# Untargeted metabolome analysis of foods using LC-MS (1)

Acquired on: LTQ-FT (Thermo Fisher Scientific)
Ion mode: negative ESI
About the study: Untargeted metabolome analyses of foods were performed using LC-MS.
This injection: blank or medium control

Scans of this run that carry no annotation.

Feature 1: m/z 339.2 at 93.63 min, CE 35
183.0 (36), 197.0 (6), 271.3 (18), 295.3 (9), 303.2 (6), 321.2 (100), 323.3 (16)

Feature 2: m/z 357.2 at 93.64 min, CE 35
283.3 (4), 297.3 (7), 299.3 (5), 313.0 (5), 339.3 (100), 341.3 (22)

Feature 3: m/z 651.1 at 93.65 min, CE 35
211.1 (24), 223.1 (17), 225.2 (12), 251.1 (8), 256.1 (7), 265.3 (9), 282.9 (22), 284.2 (7), 285.1 (20), 299.1 (100), 301.0 (8), 329.5 (9), 357.3 (20), 359.3 (13), 373.0 (80), 374.1 (30), 374.9 (26), 387.5 (21), 393.1 (7), 396.5 (11), 422.4 (7), 518.4 (7), 533.8 (21), 555.2 (10), 576.8 (8), 588.6 (14), 590.9 (22), 597.6 (37), 604.8 (32), 606.4 (8), 607.4 (21), 609.4 (11), 611.4 (34), 612.2 (7), 622.9 (14), 633.1 (96)

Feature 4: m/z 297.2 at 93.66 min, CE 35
183.1 (40), 184.0 (11), 197.0 (5), 213.2 (4), 225.3 (8), 227.2 (4), 253.2 (100), 261.9 (57), 279.2 (63), 281.0 (8)

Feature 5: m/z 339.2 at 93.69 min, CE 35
140.9 (7), 183.1 (43), 197.0 (4), 212.1 (5), 241.1 (5), 271.4 (14), 295.1 (10), 319.4 (5), 321.3 (100), 322.0 (11), 323.3 (7), 339.6 (4)

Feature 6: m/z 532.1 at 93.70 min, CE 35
242.8 (9), 244.0 (14), 257.9 (6), 258.9 (5), 270.9 (5), 285.0 (7), 313.0 (5), 355.1 (6), 435.3 (7), 436.3 (14), 479.4 (6), 486.4 (5), 494.2 (18), 495.4 (15), 496.2 (100), 497.3 (19), 514.1 (24)

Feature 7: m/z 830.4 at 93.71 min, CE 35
244.0 (23), 257.4 (21), 262.1 (17), 436.4 (9), 446.5 (9), 453.5 (6), 484.2 (8), 495.7 (12), 498.4 (4), 499.3 (6), 500.3 (16), 520.9 (14), 540.3 (7), 559.7 (6), 655.7 (5), 711.6 (29), 734.9 (17), 738.4 (34), 750.5 (8), 783.1 (5), 784.9 (25), 791.2 (14), 793.5 (100), 794.5 (29), 806.5 (10), 811.9 (27)

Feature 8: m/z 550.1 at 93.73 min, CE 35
201.9 (15), 219.9 (80), 454.2 (100), 504.5 (5), 506.4 (4), 514.2 (27), 532.1 (6)

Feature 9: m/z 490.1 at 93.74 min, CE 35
454.2 (100)

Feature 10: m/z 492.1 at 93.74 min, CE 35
454.3 (49), 455.5 (20), 456.3 (100)

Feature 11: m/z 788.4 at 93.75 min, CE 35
417.7 (7), 454.1 (5), 456.1 (99), 457.3 (100), 458.3 (91), 552.8 (4), 699.9 (5), 701.7 (13), 742.2 (31), 750.8 (14), 751.7 (11), 752.6 (18), 770.3 (17)

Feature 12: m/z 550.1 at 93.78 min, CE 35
201.9 (13), 219.9 (76), 454.3 (100), 504.5 (5), 505.4 (4), 514.2 (39), 532.3 (5)
